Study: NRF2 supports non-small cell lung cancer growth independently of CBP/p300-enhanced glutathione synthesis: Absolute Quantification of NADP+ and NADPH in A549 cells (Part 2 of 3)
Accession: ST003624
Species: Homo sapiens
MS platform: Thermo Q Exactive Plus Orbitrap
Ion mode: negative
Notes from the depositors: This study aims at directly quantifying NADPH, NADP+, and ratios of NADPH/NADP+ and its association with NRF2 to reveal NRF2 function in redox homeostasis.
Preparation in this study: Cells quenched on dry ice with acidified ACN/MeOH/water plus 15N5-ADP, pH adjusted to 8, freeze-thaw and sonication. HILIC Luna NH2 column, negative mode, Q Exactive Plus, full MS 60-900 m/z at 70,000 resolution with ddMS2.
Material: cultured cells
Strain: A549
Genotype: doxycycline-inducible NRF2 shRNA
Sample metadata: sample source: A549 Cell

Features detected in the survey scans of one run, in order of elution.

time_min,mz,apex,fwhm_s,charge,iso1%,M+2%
0.62,606.076,1.4e6,4,1,30,-
0.62,492.084,1.2e6,2,-,-,-
0.62,225.062,1.0e6,5,-,-,-
0.62,294.120,4.5e5,2,-,-,-
0.62,370.011,4.4e5,9,-,-,-
0.62,428.053,3.4e5,3,-,-,-
0.62,346.050,2.6e5,3,-,-,-
0.62,592.059,2.3e5,2,-,-,-
0.62,328.078,1.1e6,2,-,-,-
0.62,852.082,3.0e5,2,-,-,-
0.62,226.028,2.8e5,2,-,-,-
0.62,702.974,2.7e5,3,-,-,-
0.63,410.081,1.3e6,2,-,-,-
0.63,574.088,7.3e5,2,-,-,-
0.63,476.056,5.0e5,2,-,-,-
0.63,222.062,4.9e5,4,-,-,-
0.63,525.075,4.1e5,3,-,-,-
0.63,687.008,3.5e5,3,-,-,-
0.63,656.090,3.2e5,2,-,-,-
0.63,176.047,2.3e5,2,-,-,-
0.63,784.976,2.2e5,3,-,-,-
0.63,458.063,1.5e6,2,-,-,-
0.63,203.083,1.3e6,2,-,-,-
0.63,230.047,1.2e6,3,-,-,-
0.63,540.066,9.4e5,2,-,-,-
0.63,148.044,7.6e5,2,-,-,-
0.63,622.070,6.7e5,2,-,-,-
0.63,770.081,6.4e5,3,-,-,-
0.63,115.060,6.2e5,3,-,-,-
0.63,704.077,5.5e5,4,-,-,-
0.63,394.054,5.3e5,2,-,-,-
0.63,157.037,4.6e5,2,-,-,-
0.63,79.452,4.3e5,2,-,-,-
0.63,583.121,3.9e5,3,-,-,-
0.63,312.050,3.7e5,2,-,-,-
0.63,710.026,2.6e5,4,-,-,-
0.63,71.034,2.6e5,5,-,-,-
0.63,264.047,2.6e5,2,-,-,-
0.63,790.535,2.2e5,2,-,-,-
0.63,661.971,2.2e5,3,-,-,-
0.64,294.057,1.7e6,2,-,-,-
0.64,223.005,6.8e5,2,-,-,-
0.64,268.104,4.5e5,2,-,-,-
0.64,400.058,3.0e5,3,-,-,-
0.64,374.042,2.1e5,2,-,-,-
0.64,376.060,1.9e6,2,-,-,-
0.64,326.141,1.3e6,2,-,-,-
0.64,244.138,1.1e6,2,-,-,-
0.64,285.086,7.9e5,2,-,-,-
0.64,199.170,4.5e5,2,-,-,-
0.64,408.144,3.4e5,1,-,-,-
0.65,580.059,1.2e6,2,1,24,-
0.65,662.062,1.0e6,2,-,-,-
0.65,419.114,6.7e5,5,-,-,-
0.65,501.118,6.1e5,4,-,-,-
0.65,375.179,5.2e5,2,-,-,-
0.65,542.382,3.7e5,2,-,-,-
0.65,293.176,7.5e5,2,-,-,-
0.65,168.067,6.9e5,2,-,-,-
0.65,744.067,4.8e5,2,-,-,-
0.66,731.013,1.8e6,2,-,-,-
0.66,135.971,8.3e5,2,-,-,-
0.66,813.015,6.2e5,1,-,-,-
0.66,719.085,4.9e5,2,-,-,-
0.66,402.037,4.7e5,5,-,-,-
0.66,484.041,3.8e5,3,-,-,-
0.66,387.250,3.7e5,2,-,-,-
0.66,471.119,3.1e5,2,-,-,-
0.66,566.044,3.0e5,2,-,-,-
0.66,256.111,2.9e5,4,-,-,-
0.66,596.034,2.6e5,2,-,-,-
0.66,266.062,2.5e5,4,-,-,-
0.67,65.015,1.8e6,7,-,-,-
0.67,590.968,1.5e6,3,-,-,-
0.67,672.971,1.1e6,2,-,-,-
0.67,337.111,9.6e5,5,-,-,-
0.67,637.081,8.0e5,3,-,-,-
0.67,194.989,6.7e5,2,-,-,-
0.67,572.392,6.7e5,3,-,-,-
0.67,754.974,6.0e5,2,-,-,-
0.67,432.027,5.2e5,2,-,-,-
0.67,836.977,4.0e5,2,-,-,-
0.67,514.030,3.8e5,2,-,-,-
0.67,389.116,3.4e5,2,-,-,-
0.67,383.014,2.3e5,4,-,-,-
0.67,444.254,2.2e5,2,-,-,-
0.67,171.139,2.1e5,2,-,-,-
0.67,828.991,2.0e5,1,-,-,-
0.67,524.997,1.2e6,3,-,-,-
0.67,508.965,1.2e6,3,-,-,-
0.67,276.992,1.1e6,15,-,-,-
0.67,634.994,1.0e6,2,-,-,-
0.67,131.083,1.0e6,5,-,-,-
0.67,413.053,1.0e6,2,-,-,-
0.67,664.985,9.5e5,2,-,-,-
0.67,699.493,7.3e5,2,-,-,-
0.67,371.256,7.1e5,2,-,-,-
0.67,320.034,6.4e5,3,-,-,-
0.67,716.997,5.2e5,2,-,-,-
0.67,610.370,4.8e5,2,-,-,-
0.67,350.024,4.1e5,2,-,-,-
0.67,514.349,3.6e5,2,-,-,-
0.67,576.952,2.9e5,3,-,-,-
0.67,325.126,2.4e5,5,-,-,-
0.67,456.973,2.4e5,3,-,-,-
0.67,510.981,2.4e5,3,-,-,-
0.67,364.061,2.3e5,3,-,-,-
0.67,174.089,1.8e5,7,-,-,-
0.67,568.985,1.7e5,3,-,-,-
0.68,489.049,1.8e6,2,1,17,-
0.68,582.981,1.8e6,2,1,18,15
0.68,552.991,1.8e6,3,-,-,-
0.68,478.987,1.5e6,5,1,15,-
0.68,571.052,1.1e6,2,-,-,-
0.68,560.991,1.0e6,4,-,-,-
0.68,426.961,9.2e5,5,-,-,-
0.68,128.036,8.7e5,2,-,-,-
0.68,300.010,7.5e5,21,-,-,-
0.68,377.056,7.2e5,6,-,-,-
0.68,606.942,6.4e5,3,-,-,-
0.68,653.055,6.0e5,2,-,-,-
0.68,429.027,5.9e5,2,-,-,-
0.68,148.008,5.9e5,2,-,-,-
0.68,642.993,5.8e5,3,-,-,-
0.68,746.988,5.4e5,2,-,-,-
0.68,376.964,5.3e5,5,-,-,-
0.68,495.057,5.2e5,3,-,-,-
0.68,238.031,5.1e5,3,-,-,-
0.68,458.967,5.0e5,6,-,-,-
0.68,606.999,4.6e5,2,-,-,-
0.68,688.945,4.6e5,2,-,-,-
0.68,467.058,4.3e5,2,-,-,-
0.68,293.063,4.3e5,3,-,-,-
0.68,283.029,4.3e5,7,-,-,-
0.68,404.959,4.2e5,3,-,-,-
0.68,256.092,4.1e5,5,-,-,-
0.68,540.971,4.0e5,2,-,-,-
0.68,541.062,3.9e5,2,-,-,-
0.68,770.949,3.5e5,2,-,-,-
0.68,486.961,3.4e5,3,-,-,-
0.68,338.969,3.3e5,3,-,-,-
0.68,568.965,3.2e5,2,-,-,-
0.68,735.059,2.9e5,2,-,-,-
0.68,430.069,2.6e5,2,-,-,-
0.68,477.120,2.5e5,2,-,-,-
0.68,374.969,2.5e5,4,-,-,-
0.68,598.955,2.4e5,3,-,-,-
0.68,587.026,2.4e5,2,-,-,-
0.68,229.044,2.3e5,3,-,-,-
0.68,280.985,2.1e5,4,-,-,-
0.68,538.976,2.0e5,3,-,-,-
0.68,352.945,1.5e5,3,-,-,-
0.68,385.271,1.3e5,2,-,-,-
0.68,249.047,1.8e6,4,-,-,-
0.68,129.056,1.7e6,3,-,-,-
0.68,407.046,1.6e6,3,-,-,-
0.68,325.042,1.5e6,3,-,-,-
0.68,396.983,1.3e6,6,1,17,-
0.68,331.050,1.3e6,2,-,-,-
0.68,128.005,1.2e6,25,-,-,-
0.68,211.059,1.2e6,2,-,-,-
0.68,272.019,6.6e5,4,-,-,-
0.68,184.059,6.3e5,5,-,-,-
0.68,354.023,6.0e5,3,-,-,-
0.68,459.059,5.9e5,6,-,-,-
0.68,303.052,5.5e5,5,-,-,-
0.68,436.025,5.3e5,3,-,-,-
0.68,534.024,5.2e5,3,-,-,-
0.68,385.055,4.9e5,4,-,-,-
0.68,347.023,4.5e5,3,-,-,-
0.68,524.939,4.2e5,6,-,-,-
0.68,511.027,3.9e5,11,-,-,-
0.68,395.116,3.5e5,2,-,-,-
0.68,446.063,3.1e5,2,-,-,-
0.68,146.059,3.1e5,7,-,-,-
0.68,322.956,3.1e5,5,-,-,-
0.68,428.977,2.9e5,4,-,-,-
0.68,666.955,2.9e5,4,-,-,-
0.68,292.966,2.7e5,5,-,-,-
0.68,616.027,2.3e5,3,-,-,-
0.68,557.036,2.3e5,3,-,-,-
0.68,549.061,2.2e5,3,-,-,-
0.68,302.999,2.1e5,10,-,-,-
0.69,200.054,1.9e6,5,-,-,-
0.69,452.020,1.4e6,4,1,9,-
0.69,262.070,6.3e5,5,-,-,-
0.69,243.030,3.9e5,4,-,-,-
0.69,505.023,3.0e5,3,-,-,-
0.69,658.958,2.3e5,3,-,-,-
0.69,180.067,1.8e6,6,-,-,-
0.69,156.028,1.3e6,6,-,-,-
0.69,63.963,1.2e6,2,-,-,-
0.69,439.243,1.0e6,3,1,28,-
0.69,467.994,8.4e5,3,-,-,-
0.69,254.968,6.8e5,24,-,-,-
0.69,549.997,5.0e5,3,-,-,-
0.69,202.049,4.6e5,4,-,-,-
0.69,282.057,4.6e5,3,-,-,-
0.69,475.033,3.2e5,5,-,-,-
0.69,423.020,3.1e5,2,-,-,-
0.69,265.021,3.1e5,3,-,-,-
0.69,364.239,2.9e5,5,-,-,-
0.69,438.005,2.6e5,4,-,-,-
0.69,341.156,2.5e5,4,-,-,-
0.69,374.062,2.4e5,3,-,-,-
0.69,382.968,2.2e5,5,-,-,-
0.69,301.011,2.1e5,6,-,-,-
0.69,632.001,2.1e5,2,-,-,-
0.69,456.996,2.1e5,14,-,-,-
0.69,284.052,2.1e5,4,-,-,-
0.69,494.962,1.9e5,3,-,-,-
0.69,434.948,1.9e5,3,-,-,-
0.69,353.085,1.8e5,2,-,-,-
0.70,292.059,1.7e6,5,-,-,-
0.70,370.017,1.7e6,3,-,-,-
0.70,485.313,1.1e6,5,1,23,-
0.70,74.025,1.1e6,7,-,-,-
0.70,220.996,9.6e5,26,-,-,-
0.70,224.979,7.5e5,6,-,-,-
0.70,303.988,7.4e5,4,-,-,-
0.70,385.991,6.3e5,5,-,-,-
0.70,208.096,5.8e5,3,-,-,-
0.70,286.103,4.3e5,5,-,-,-
0.70,521.246,3.0e5,3,-,-,-
0.70,164.000,2.8e5,5,-,-,-
0.70,356.001,2.6e5,4,-,-,-
0.70,268.117,2.3e5,3,-,-,-
0.70,464.971,2.1e5,6,-,-,-
0.70,410.009,1.9e5,5,-,-,-
0.70,456.065,1.9e5,4,-,-,-
0.70,101.072,1.8e5,7,-,-,-
0.70,483.968,1.7e5,2,-,-,-
0.70,236.091,1.6e5,2,-,-,-
0.70,221.985,1.3e6,5,-,-,-
0.70,281.997,4.7e5,7,-,-,-
0.70,125.097,4.7e5,4,-,-,-
0.70,246.003,2.9e5,6,-,-,-
0.70,273.998,2.7e5,5,-,-,-
0.70,541.340,2.2e5,5,-,-,-
0.70,425.984,1.2e5,9,-,-,-
0.71,407.281,1.3e6,5,1,24,-
0.71,102.056,1.0e6,6,-,-,-
0.71,273.128,5.4e5,4,-,-,-
0.71,525.344,3.3e5,6,-,-,-
0.71,453.287,2.8e5,4,-,-,-
0.71,442.271,2.0e5,4,-,-,-
0.71,432.265,1.3e5,2,-,-,-
0.71,256.237,1.3e5,2,-,-,-
0.71,108.013,1.4e6,6,-,-,-
0.71,433.297,6.8e5,5,1,20,-
0.71,553.340,4.1e5,6,-,-,-
0.71,468.286,3.7e5,6,-,-,-
0.71,311.027,2.8e5,5,-,-,-
0.71,355.131,2.4e5,3,-,-,-
0.71,364.000,2.1e5,6,-,-,-
0.71,159.993,1.7e5,15,-,-,-
0.71,328.006,1.5e5,6,-,-,-
0.71,418.250,1.2e5,4,-,-,-
0.72,81.953,2.9e5,6,-,-,-
0.72,475.307,2.4e5,5,-,-,-
0.72,390.255,1.9e5,5,-,-,-
0.72,141.042,1.9e5,3,-,-,-
0.72,253.075,1.7e5,6,-,-,-
0.72,191.995,1.4e6,5,-,-,-
0.72,271.004,4.3e5,5,-,-,-
0.72,461.292,4.0e5,5,-,-,-
0.72,257.047,1.4e5,3,-,-,-
0.72,278.154,1.4e5,3,-,-,-
0.72,365.032,1.4e5,8,-,-,-
0.72,507.297,1.3e5,3,-,-,-
0.72,156.054,1.2e5,3,-,-,-
0.72,211.009,1.1e5,5,-,-,-
0.73,223.031,5.1e5,2,-,-,-
0.73,467.302,4.7e5,6,-,-,-
0.73,141.034,4.3e5,3,-,-,-
0.73,447.276,2.3e5,6,-,-,-
0.73,270.102,2.2e5,3,-,-,-
0.73,510.296,1.7e5,4,-,-,-
0.73,245.037,1.7e5,3,-,-,-
0.73,365.223,1.3e5,3,-,-,-
0.73,224.993,1.1e5,13,-,-,-
0.73,511.329,1.7e6,5,1,32,-
0.73,497.313,1.2e6,6,1,27,-
0.73,285.101,1.2e6,6,-,-,-
0.73,193.054,9.5e5,6,-,-,-
0.73,449.292,8.8e5,5,1,27,-
0.73,527.324,7.5e5,5,1,22,-
0.73,419.281,6.0e5,5,-,-,-
0.73,435.276,5.8e5,6,-,-,-
0.73,229.023,5.8e5,5,-,-,-
0.73,134.048,5.7e5,10,-,-,-
0.73,176.043,5.5e5,6,-,-,-
0.73,523.329,5.5e5,6,-,-,-
0.73,509.313,4.9e5,6,-,-,-
0.73,214.049,4.7e5,6,-,-,-
0.73,513.308,4.5e5,5,-,-,-
0.73,525.308,4.3e5,5,-,-,-
0.73,491.302,4.1e5,5,-,-,-
0.73,278.043,3.8e5,3,-,-,-
0.73,276.064,3.3e5,4,-,-,-
0.73,477.287,3.3e5,5,-,-,-
0.73,207.969,3.2e5,5,-,-,-
0.73,494.302,3.2e5,5,-,-,-
0.73,343.224,2.8e5,4,-,-,-
0.73,181.072,2.7e5,6,-,-,-
0.73,272.087,2.7e5,3,-,-,-
0.73,463.272,2.7e5,5,-,-,-
0.73,471.297,2.6e5,4,-,-,-
0.73,495.298,2.3e5,4,-,-,-
0.73,454.271,2.3e5,3,-,-,-
0.73,483.298,2.0e5,7,-,-,-
0.73,567.319,2.0e5,5,-,-,-
0.73,576.323,1.9e5,4,-,-,-
0.73,496.282,1.9e5,5,-,-,-
0.73,597.377,1.9e5,3,-,-,-
0.73,581.333,1.9e5,3,-,-,-
0.73,255.009,1.8e5,3,-,-,-
0.73,392.234,1.6e5,2,-,-,-
0.73,228.062,1.5e5,3,-,-,-
0.73,540.326,1.5e5,5,-,-,-
0.73,480.287,1.5e5,9,-,-,-
0.73,567.355,1.4e5,4,-,-,-
0.73,343.980,1.3e5,2,-,-,-
0.73,572.392,1.3e5,6,-,-,-
0.74,295.053,1.0e6,7,-,-,-
0.74,186.039,6.2e5,4,-,-,-
0.74,299.098,5.4e5,3,-,-,-
0.74,114.020,3.4e5,11,-,-,-
0.74,286.978,3.4e5,4,-,-,-
0.74,537.344,3.2e5,5,-,-,-
0.74,463.308,3.2e5,5,-,-,-
0.74,569.335,2.3e5,6,-,-,-
0.74,599.382,2.1e5,2,-,-,-
0.74,317.034,2.0e5,4,-,-,-
0.74,505.319,1.8e5,3,-,-,-
0.74,565.340,1.8e5,5,-,-,-
0.74,541.303,1.6e5,6,-,-,-
0.74,329.087,1.6e5,2,-,-,-
0.74,281.036,1.1e5,2,-,-,-
0.74,118.051,1.6e6,5,-,-,-
0.74,207.070,9.3e5,6,-,-,-
0.74,236.066,7.6e5,5,-,-,-
0.74,128.036,6.0e5,7,-,-,-
0.74,125.005,3.0e5,7,-,-,-
0.74,551.324,1.7e5,5,-,-,-
0.74,139.985,1.6e5,8,-,-,-
0.74,184.098,1.3e5,4,-,-,-
0.74,93.035,1.3e5,4,-,-,-
0.74,320.164,1.2e5,3,-,-,-
0.74,481.282,1.2e5,3,-,-,-
0.75,201.026,9.1e5,27,-,-,-
0.75,199.034,5.6e5,4,-,-,-
0.75,125.007,5.5e5,8,-,-,-
0.75,147.066,3.5e5,7,-,-,-
0.75,176.000,3.3e5,5,-,-,-
0.75,119.017,3.2e5,5,-,-,-
0.75,145.056,2.5e5,2,-,-,-
0.75,222.050,2.2e5,4,-,-,-
0.75,259.112,1.6e5,5,-,-,-
0.75,106.981,1.5e5,8,-,-,-
0.75,489.287,1.4e5,3,-,-,-
0.75,206.006,1.1e5,7,-,-,-
0.75,271.086,1.7e6,6,-,-,-
0.75,113.036,6.5e5,10,-,-,-
0.75,539.323,6.2e5,6,-,-,-
0.75,257.070,5.6e5,7,-,-,-
0.75,307.115,4.2e5,5,-,-,-
0.75,174.059,3.4e5,5,-,-,-
0.75,214.145,2.8e5,6,-,-,-
0.75,64.970,2.7e5,6,-,-,-
0.75,211.065,2.6e5,5,-,-,-
0.75,235.031,2.4e5,11,-,-,-
0.75,479.302,2.2e5,5,-,-,-
0.75,555.318,2.2e5,7,-,-,-
0.75,93.046,2.2e5,8,-,-,-
0.75,683.269,2.1e5,8,-,-,-
0.75,537.308,2.1e5,5,-,-,-
0.75,227.101,2.0e5,3,-,-,-
0.75,321.131,2.0e5,3,-,-,-
0.75,145.057,1.8e5,2,-,-,-
0.75,318.069,1.8e5,2,-,-,-
0.75,524.331,1.6e5,6,-,-,-
0.75,301.059,1.5e5,2,-,-,-
0.75,566.371,1.5e5,2,-,-,-
0.75,493.318,1.5e5,3,-,-,-
0.75,481.318,1.4e5,6,-,-,-
0.75,164.039,1.2e5,5,-,-,-
0.75,95.025,1.0e5,7,-,-,-
0.76,357.134,2.5e5,3,-,-,-
0.76,336.079,1.7e5,2,-,-,-
0.76,145.098,5.1e5,7,-,-,-
0.76,190.055,2.7e5,6,-,-,-
0.76,115.040,1.9e5,12,-,-,-
0.76,126.997,1.9e5,7,-,-,-
0.77,83.025,1.2e6,6,-,-,-
0.77,99.007,1.1e6,2,-,-,-
0.77,202.026,1.2e5,2,-,-,-
0.78,156.984,2.3e5,2,-,-,-
0.78,137.025,1.3e5,13,-,-,-
0.78,622.916,1.2e5,13,-,-,-
